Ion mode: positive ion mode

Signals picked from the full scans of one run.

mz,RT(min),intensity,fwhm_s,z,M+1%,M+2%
100.014,10.75,1.2e1,9,-,-,-
165.990,10.75,9.5e0,4,-,-,-
366.145,10.75,5.1e0,8,-,-,-
497.346,10.75,3.0e0,4,-,-,-
130.965,10.76,3.2e1,4,-,-,-
112.523,10.76,1.5e1,3,-,-,-
200.997,10.76,7.3e0,4,-,-,-
184.987,10.76,2.4e1,15,-,-,-
477.304,10.76,1.5e1,5,-,-,-
159.967,10.76,1.1e1,4,-,-,-
700.380,10.76,7.1e0,5,-,-,-
240.889,10.76,4.1e0,5,-,-,-
201.011,10.77,8.1e0,4,-,-,-
101.969,10.77,4.1e0,8,-,-,-
155.965,10.77,3.0e0,4,-,-,-
128.955,10.78,3.5e1,5,-,-,-
201.971,10.78,3.0e0,4,-,-,-
353.270,10.79,3.6e1,7,-,-,-
335.259,10.79,1.1e1,4,-,-,-
140.991,10.80,1.6e1,5,-,-,-
130.013,10.80,6.2e0,3,-,-,-
306.894,10.80,5.1e0,5,-,-,-
368.638,10.80,4.1e0,3,-,-,-
142.994,10.81,8.1e0,4,-,-,-
117.970,10.81,6.3e0,4,-,-,-
110.519,10.81,5.1e0,4,-,-,-
112.518,10.82,1.3e1,7,-,-,-
304.904,10.82,4.1e0,4,-,-,-
113.018,10.82,1.4e1,9,-,-,-
126.963,10.82,4.1e0,6,-,-,-
111.983,10.83,1.9e1,14,-,-,-
140.999,10.83,1.5e1,5,-,-,-
117.931,10.83,3.0e0,9,-,-,-
143.965,10.85,2.6e1,6,-,-,-
101.507,10.85,1.0e1,3,-,-,-
110.523,10.85,7.1e0,3,-,-,-
100.011,10.86,1.3e1,10,-,-,-
146.973,10.86,4.8e0,5,-,-,-
124.956,10.86,4.1e0,5,-,-,-
171.151,10.86,3.0e0,4,-,-,-
130.968,10.87,3.0e1,8,1,10,-
261.883,10.87,3.0e0,3,-,-,-
165.983,10.87,1.0e1,7,-,-,-
102.088,10.87,4.1e0,4,-,-,-
115.971,10.90,2.5e1,6,-,-,-
101.072,10.90,8.1e0,4,-,-,-
114.981,10.90,6.1e0,5,-,-,-
111.522,10.91,2.4e1,13,-,-,-
520.263,10.91,1.6e1,4,-,-,-
117.960,10.92,9.1e0,2,-,-,-
101.012,10.92,6.1e0,4,-,-,-
154.994,10.93,2.1e1,7,-,-,-
159.968,10.93,8.1e0,3,-,-,-
128.954,10.93,3.7e1,17,-,-,-
171.161,10.95,4.1e0,4,-,-,-
109.518,10.95,3.0e0,6,-,-,-
505.262,10.96,1.9e1,16,-,-,-
148.969,10.96,3.0e0,3,-,-,-
110.022,10.97,3.2e1,8,-,-,-
130.009,10.97,8.1e0,5,-,-,-
527.236,10.98,1.3e1,6,-,-,-
112.956,10.98,1.0e1,6,-,-,-
158.008,10.98,1.2e1,3,-,-,-
124.970,10.99,5.1e0,8,-,-,-
156.982,11.00,1.1e1,6,-,-,-
282.908,11.00,6.1e0,6,-,-,-
129.999,11.00,3.0e0,4,-,-,-
184.990,11.01,3.2e1,4,-,-,-
242.886,11.01,9.1e0,9,-,-,-
108.023,11.01,3.0e0,4,-,-,-
100.508,11.03,3.4e1,10,-,-,-
559.179,11.03,6.1e0,7,-,-,-
278.220,11.04,1.3e1,3,-,-,-
137.976,11.04,7.6e0,4,-,-,-
109.022,11.04,3.0e0,6,-,-,-
101.506,11.04,4.1e0,3,-,-,-
148.963,11.04,2.0e0,4,-,-,-
243.885,11.05,1.1e1,4,-,-,-
244.892,11.05,4.1e0,3,-,-,-
300.978,11.06,2.2e0,4,-,-,-
124.965,11.07,6.1e0,5,-,-,-
619.230,11.07,4.1e0,5,-,-,-
542.324,11.07,4.1e0,4,-,-,-
111.716,11.07,2.0e0,5,-,-,-
114.017,11.08,4.1e0,4,-,-,-
139.990,11.09,3.2e1,15,-,-,-
143.959,11.09,2.3e1,5,-,-,-
185.972,11.09,4.3e0,3,-,-,-
115.967,11.09,2.7e1,28,-,-,-
130.009,11.09,6.5e0,5,-,-,-
100.956,11.09,3.0e0,5,-,-,-
148.958,11.09,2.0e0,3,-,-,-
479.297,11.10,3.1e1,4,-,-,-
579.286,11.10,2.7e1,3,-,-,-
187.957,11.10,6.6e0,4,-,-,-
253.920,11.10,3.0e0,3,-,-,-
102.129,11.11,6.5e0,5,-,-,-
102.088,11.11,6.1e0,3,-,-,-
169.976,11.12,1.2e1,7,-,-,-
142.991,11.12,1.1e1,6,-,-,-
112.959,11.12,1.0e1,3,-,-,-
145.928,11.12,9.1e0,5,-,-,-
602.257,11.12,6.1e0,4,-,-,-
391.273,11.12,3.0e0,4,-,-,-
635.205,11.13,1.8e1,6,-,-,-
126.966,11.14,8.1e0,6,-,-,-
101.506,11.14,6.1e0,4,-,-,-
637.205,11.14,4.1e0,4,-,-,-
112.518,11.15,1.5e1,17,-,-,-
633.218,11.15,1.4e1,4,-,-,-
100.015,11.15,1.0e1,12,-,-,-
101.011,11.15,5.1e0,8,-,-,-
178.991,11.15,4.1e0,4,-,-,-
111.523,11.18,2.6e1,13,-,-,-
182.982,11.18,1.9e1,4,-,-,-
559.192,11.18,4.1e0,3,-,-,-
246.883,11.18,3.0e0,6,-,-,-
537.301,11.18,3.0e0,3,-,-,-
143.961,11.19,2.7e1,5,-,-,-
156.991,11.19,8.1e0,2,-,-,-
124.960,11.19,5.1e0,4,-,-,-
109.523,11.19,3.0e0,4,-,-,-
144.984,11.20,6.1e0,6,-,-,-
125.966,11.20,4.1e0,5,-,-,-
137.968,11.20,9.1e0,5,-,-,-
130.969,11.21,3.0e1,9,-,-,-
246.883,11.21,3.0e0,6,-,-,-
638.210,11.21,2.0e0,4,-,-,-
110.523,11.22,7.1e0,8,-,-,-
532.369,11.22,7.1e0,2,-,-,-
149.022,11.22,3.0e0,8,-,-,-
171.990,11.23,5.1e0,5,-,-,-
100.956,11.23,3.0e0,5,-,-,-
524.725,11.23,2.0e0,2,-,-,-
581.305,11.24,6.1e0,4,-,-,-
142.988,11.25,8.1e0,5,-,-,-
241.892,11.26,2.2e1,8,-,-,-
111.521,11.26,2.8e1,11,-,-,-
353.267,11.26,2.1e1,4,-,-,-
101.505,11.26,7.1e0,6,-,-,-
279.244,11.26,3.0e0,5,-,-,-
334.245,11.27,2.0e1,3,-,-,-
114.970,11.27,8.1e0,6,-,-,-
282.942,11.27,3.0e0,5,-,-,-
528.424,11.27,3.0e0,6,-,-,-
470.245,11.28,1.3e1,3,-,-,-
128.955,11.29,3.2e1,29,-,-,-
479.299,11.29,3.1e1,5,-,-,-
130.972,11.30,2.3e1,5,-,-,-
580.295,11.30,1.2e1,4,-,-,-
103.956,11.30,4.1e0,4,-,-,-
182.981,11.31,1.7e1,4,-,-,-
507.278,11.31,1.2e1,8,-,-,-
223.993,11.31,1.0e1,5,-,-,-
154.966,11.31,7.7e0,4,-,-,-
213.896,11.31,4.1e0,4,-,-,-
1009.482,11.31,4.1e0,4,-,-,-
529.260,11.31,6.1e0,3,-,-,-
160.973,11.32,2.3e0,5,-,-,-
488.258,11.33,2.2e1,9,-,-,-
480.311,11.33,1.7e1,3,-,-,-
258.897,11.33,9.4e0,6,-,-,-
145.931,11.33,7.1e0,4,-,-,-
101.012,11.33,6.1e0,3,-,-,-
102.097,11.33,4.1e0,4,-,-,-
140.958,11.34,8.3e0,4,-,-,-
293.220,11.34,8.1e0,3,-,-,-
158.006,11.35,1.7e1,4,-,-,-
337.275,11.35,1.3e1,4,-,-,-
110.522,11.35,5.1e0,5,-,-,-
100.509,11.36,3.5e1,16,-,-,-
633.210,11.36,1.8e1,8,-,-,-
100.012,11.36,1.0e1,9,-,-,-
101.068,11.36,9.1e0,3,-,-,-
113.016,11.37,1.5e1,6,-,-,-
635.212,11.37,2.0e1,4,-,-,-
130.969,11.38,3.3e1,8,-,-,-
114.973,11.38,1.1e1,2,-,-,-
102.126,11.38,8.1e0,3,-,-,-
241.889,11.39,1.8e1,5,-,-,-
130.011,11.39,7.1e0,5,-,-,-
521.983,11.39,4.1e0,5,-,-,-
527.234,11.40,1.0e1,4,-,-,-
109.026,11.40,5.8e0,5,-,-,-
111.985,11.41,1.6e1,19,-,-,-
159.970,11.42,8.5e0,5,-,-,-
171.986,11.42,6.1e0,4,-,-,-
443.181,11.42,3.0e0,6,-,-,-
523.303,11.43,1.2e1,7,-,-,-
287.133,11.43,7.1e0,5,-,-,-
603.259,11.43,4.2e0,4,-,-,-
149.023,11.43,4.1e0,6,-,-,-
523.183,11.43,2.0e0,4,-,-,-
112.962,11.44,1.4e1,3,-,-,-
116.980,11.44,2.0e0,5,-,-,-
637.205,11.45,8.1e0,7,-,-,-
240.108,11.45,6.1e0,4,-,-,-
102.034,11.46,6.1e0,3,-,-,-
142.993,11.47,1.0e1,8,-,-,-
112.518,11.48,1.6e1,11,-,-,-
